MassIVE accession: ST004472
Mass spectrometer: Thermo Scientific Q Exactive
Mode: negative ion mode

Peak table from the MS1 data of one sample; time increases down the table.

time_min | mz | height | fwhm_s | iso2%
14.27 | 118.010 | 4.0e4 | 14 | -
14.27 | 436.773 | 3.7e4 | 27 | -
14.30 | 198.897 | 1.5e5 | 17 | -
14.30 | 458.191 | 1.3e5 | 13 | -
14.30 | 472.207 | 9.9e4 | 13 | -
14.30 | 407.089 | 7.6e4 | 14 | -
14.30 | 95.986 | 5.2e4 | 30 | -
14.30 | 139.975 | 4.8e4 | 29 | -
14.30 | 272.969 | 4.4e4 | 21 | -
14.30 | 330.870 | 4.1e4 | 20 | -
14.32 | 156.961 | 4.4e4 | 14 | -
14.32 | 299.002 | 3.9e4 | 20 | -
14.34 | 202.012 | 4.3e5 | 18 | 9
14.34 | 511.146 | 2.3e5 | 11 | -
14.34 | 174.934 | 1.7e5 | 23 | -
14.34 | 452.901 | 1.3e5 | 10 | -
14.34 | 159.939 | 1.3e5 | 11 | -
14.34 | 412.167 | 1.2e5 | 11 | -
14.34 | 238.859 | 8.9e4 | 24 | -
14.34 | 229.093 | 7.9e4 | 13 | -
14.34 | 172.001 | 7.7e4 | 16 | -
14.34 | 314.980 | 7.5e4 | 17 | -
14.34 | 336.817 | 5.2e4 | 29 | -
14.34 | 214.955 | 4.9e4 | 14 | -
14.34 | 328.890 | 4.8e4 | 16 | -
14.34 | 335.139 | 4.6e4 | 11 | -
14.34 | 214.905 | 4.6e4 | 17 | -
14.34 | 510.143 | 4.1e4 | 11 | -
14.34 | 160.001 | 4.1e4 | 33 | -
14.34 | 258.945 | 4.1e4 | 11 | -
14.37 | 212.957 | 3.3e5 | 16 | -
14.37 | 408.911 | 3.2e5 | 10 | 27
14.37 | 192.957 | 2.7e5 | 23 | -
14.37 | 256.947 | 2.6e5 | 14 | -
14.37 | 350.869 | 2.4e5 | 13 | -
14.37 | 451.126 | 2.2e5 | 11 | -
14.37 | 450.921 | 2.2e5 | 10 | -
14.37 | 334.838 | 2.0e5 | 21 | -
14.37 | 132.946 | 2.0e5 | 18 | -
14.37 | 296.882 | 1.9e5 | 17 | -
14.37 | 490.856 | 1.8e5 | 10 | -
14.37 | 394.859 | 1.5e5 | 16 | -
14.37 | 352.146 | 1.3e5 | 13 | -
14.37 | 354.924 | 1.2e5 | 13 | -
14.37 | 290.934 | 1.1e5 | 17 | -
14.37 | 143.970 | 1.1e5 | 16 | -
14.37 | 160.968 | 1.0e5 | 20 | -
14.37 | 609.124 | 8.8e4 | 9 | -
14.37 | 432.815 | 7.4e4 | 18 | -
14.37 | 396.838 | 7.2e4 | 17 | -
14.37 | 452.920 | 7.1e4 | 9 | -
14.37 | 388.911 | 6.9e4 | 11 | -
14.37 | 336.971 | 6.8e4 | 14 | -
14.37 | 336.836 | 6.6e4 | 20 | -
14.37 | 448.846 | 6.5e4 | 11 | -
14.37 | 506.888 | 6.2e4 | 11 | -
14.37 | 97.977 | 5.5e4 | 14 | -
14.37 | 229.009 | 5.4e4 | 154 | -
14.37 | 396.857 | 5.4e4 | 16 | -
14.37 | 492.854 | 5.3e4 | 11 | -
14.37 | 434.794 | 5.2e4 | 21 | -
14.37 | 239.968 | 4.8e4 | 16 | -
14.37 | 196.926 | 4.7e4 | 18 | -
14.37 | 292.827 | 4.7e4 | 24 | -
14.37 | 298.861 | 4.6e4 | 18 | -
14.37 | 230.913 | 4.3e4 | 20 | -
14.37 | 376.906 | 4.3e4 | 16 | -
14.37 | 590.813 | 4.3e4 | 11 | -
14.37 | 299.989 | 4.2e4 | 13 | -
14.37 | 412.957 | 4.2e4 | 13 | -
14.37 | 549.102 | 4.0e4 | 7 | -
14.37 | 494.815 | 4.0e4 | 14 | -
14.37 | 280.043 | 4.0e4 | 23 | -
14.37 | 454.899 | 3.7e4 | 9 | -
14.39 | 298.880 | 5.1e4 | 20 | -
14.39 | 588.833 | 5.1e4 | 14 | -
14.42 | 216.028 | 2.9e5 | 18 | -
14.42 | 492.836 | 9.0e4 | 13 | -
14.42 | 550.877 | 6.6e4 | 10 | -
14.42 | 120.012 | 5.8e4 | 33 | -
14.44 | 238.994 | 1.3e5 | 21 | -
14.44 | 156.968 | 1.3e5 | 23 | -
14.44 | 374.949 | 8.8e4 | 14 | -
14.44 | 216.994 | 7.4e4 | 19 | -
14.44 | 157.020 | 6.0e4 | 11 | -
14.44 | 121.014 | 4.0e4 | 21 | -
14.51 | 136.991 | 9.3e4 | 65 | -
14.51 | 159.053 | 5.0e4 | 16 | -
14.53 | 160.949 | 2.8e5 | 33 | -
14.53 | 116.959 | 1.6e5 | 33 | -
14.53 | 270.935 | 3.7e4 | 29 | -
14.56 | 132.900 | 3.8e4 | 22 | -
14.63 | 96.969 | 9.3e4 | 31 | -
14.66 | 96.977 | 8.4e4 | 36 | -
14.66 | 161.944 | 7.0e4 | 24 | -
14.68 | 159.965 | 8.3e4 | 33 | -
14.68 | 117.955 | 4.8e4 | 33 | -
14.70 | 157.053 | 3.7e5 | 13 | -
14.70 | 95.980 | 1.1e5 | 33 | -
14.70 | 155.065 | 6.6e4 | 14 | -
14.75 | 162.940 | 2.4e5 | 20 | -
14.75 | 76.970 | 2.0e5 | 36 | -
14.75 | 220.887 | 1.1e5 | 7 | -
14.75 | 236.918 | 1.1e5 | 7 | -
14.75 | 135.895 | 7.7e4 | 22 | -
14.75 | 318.864 | 6.3e4 | 9 | -
14.75 | 145.098 | 4.5e4 | 111 | -
14.75 | 248.072 | 4.3e4 | 22 | -
14.78 | 136.891 | 2.3e5 | 22 | -
14.78 | 189.013 | 1.8e5 | 13 | -
14.78 | 203.028 | 1.0e5 | 13 | -
14.78 | 278.929 | 8.5e4 | 9 | -
14.78 | 302.890 | 7.5e4 | 6 | -
14.78 | 192.911 | 4.8e4 | 11 | -
14.78 | 239.039 | 4.5e4 | 11 | -
14.80 | 220.944 | 1.5e5 | 7 | -
14.80 | 144.975 | 1.0e5 | 7 | -
14.80 | 286.916 | 8.7e4 | 6 | -
14.80 | 188.905 | 7.6e4 | 27 | -
14.80 | 248.973 | 6.7e4 | 140 | -
14.80 | 204.913 | 6.1e4 | 6 | -
14.80 | 270.003 | 5.9e4 | 20 | -
14.80 | 360.932 | 3.9e4 | 6 | -
14.82 | 100.985 | 1.6e5 | 8 | -
14.82 | 196.983 | 1.6e5 | 8 | -
14.82 | 77.015 | 1.3e5 | 17 | -
14.82 | 302.947 | 9.8e4 | 6 | -
14.82 | 156.005 | 6.3e4 | 58 | -
14.82 | 272.883 | 5.4e4 | 9 | -
14.82 | 134.973 | 5.1e4 | 10 | -
14.82 | 368.919 | 4.6e4 | 6 | -
14.82 | 145.970 | 3.8e4 | 9 | -
14.85 | 278.986 | 3.5e5 | 11 | -
14.85 | 262.955 | 3.3e5 | 10 | -
14.85 | 114.934 | 2.9e5 | 4 | -
14.85 | 99.926 | 2.8e5 | 7 | -
14.85 | 195.906 | 1.6e5 | 13 | -
14.85 | 159.939 | 1.5e5 | 4 | -
14.85 | 118.927 | 1.3e5 | 6 | -
14.85 | 162.960 | 1.0e5 | 7 | -
14.85 | 384.951 | 7.7e4 | 7 | -
14.85 | 188.939 | 7.6e4 | 6 | -
14.85 | 237.953 | 5.9e4 | 9 | -
14.85 | 122.025 | 5.1e4 | 10 | -
14.85 | 240.992 | 4.4e4 | 8 | -
14.85 | 256.995 | 4.3e4 | 11 | -
14.85 | 174.955 | 4.1e4 | 16 | -
14.85 | 254.961 | 4.0e4 | 10 | -
14.85 | 138.970 | 3.7e4 | 24 | -
14.87 | 260.998 | 3.6e5 | 11 | -
14.87 | 101.981 | 3.3e5 | 6 | -
14.87 | 352.945 | 2.5e5 | 10 | -
14.87 | 232.979 | 2.4e5 | 6 | -
14.87 | 344.958 | 2.3e5 | 10 | -
14.87 | 278.000 | 2.2e5 | 4 | -
14.87 | 270.942 | 2.0e5 | 8 | -
14.87 | 156.001 | 1.9e5 | 30 | -
14.87 | 235.953 | 1.6e5 | 4 | -
14.87 | 173.957 | 1.6e5 | 4 | -
14.87 | 313.171 | 1.3e5 | 11 | -
14.87 | 310.935 | 9.3e4 | 7 | -
14.87 | 293.999 | 7.8e4 | 7 | -
14.87 | 466.953 | 5.7e4 | 7 | -
14.87 | 155.947 | 5.1e4 | 7 | -
14.87 | 211.134 | 4.5e4 | 6 | -
14.87 | 283.023 | 4.3e4 | 10 | -
14.87 | 382.994 | 4.0e4 | 8 | -
14.89 | 73.029 | 4.3e5 | 20 | -
14.89 | 360.989 | 4.0e5 | 11 | -
14.89 | 426.961 | 1.7e5 | 10 | -
14.89 | 235.181 | 8.9e4 | 15 | -
14.89 | 556.944 | 6.4e4 | 6 | -
14.89 | 137.036 | 6.2e4 | 7 | -
14.89 | 622.915 | 6.0e4 | 7 | -
14.89 | 392.938 | 4.9e4 | 8 | -
14.92 | 442.992 | 2.7e5 | 11 | -
14.92 | 590.967 | 2.4e5 | 12 | -
14.92 | 434.948 | 2.4e5 | 12 | -
14.92 | 236.065 | 2.1e5 | 8 | -
14.92 | 258.986 | 2.0e5 | 8 | -
14.92 | 352.213 | 1.7e5 | 11 | -
14.92 | 638.947 | 1.5e5 | 7 | -
14.92 | 227.005 | 1.3e5 | 7 | -
14.92 | 156.998 | 1.2e5 | 11 | -
14.92 | 245.097 | 1.1e5 | 6 | -
14.92 | 82.003 | 1.1e5 | 12 | -
14.92 | 268.041 | 9.6e4 | 7 | -
14.92 | 350.044 | 9.2e4 | 16 | -
14.92 | 494.969 | 7.4e4 | 14 | -
14.92 | 156.028 | 7.3e4 | 7 | -
14.92 | 463.012 | 6.9e4 | 6 | -
14.92 | 140.984 | 5.6e4 | 8 | -
14.92 | 138.987 | 4.6e4 | 8 | -
14.94 | 180.037 | 4.0e5 | 8 | -
14.94 | 598.954 | 3.7e5 | 13 | -
14.94 | 197.048 | 2.8e5 | 10 | -
14.94 | 516.951 | 2.6e5 | 11 | -
14.94 | 262.876 | 1.4e5 | 12 | -
14.94 | 524.967 | 1.2e5 | 7 | -
14.94 | 524.995 | 1.2e5 | 12 | -
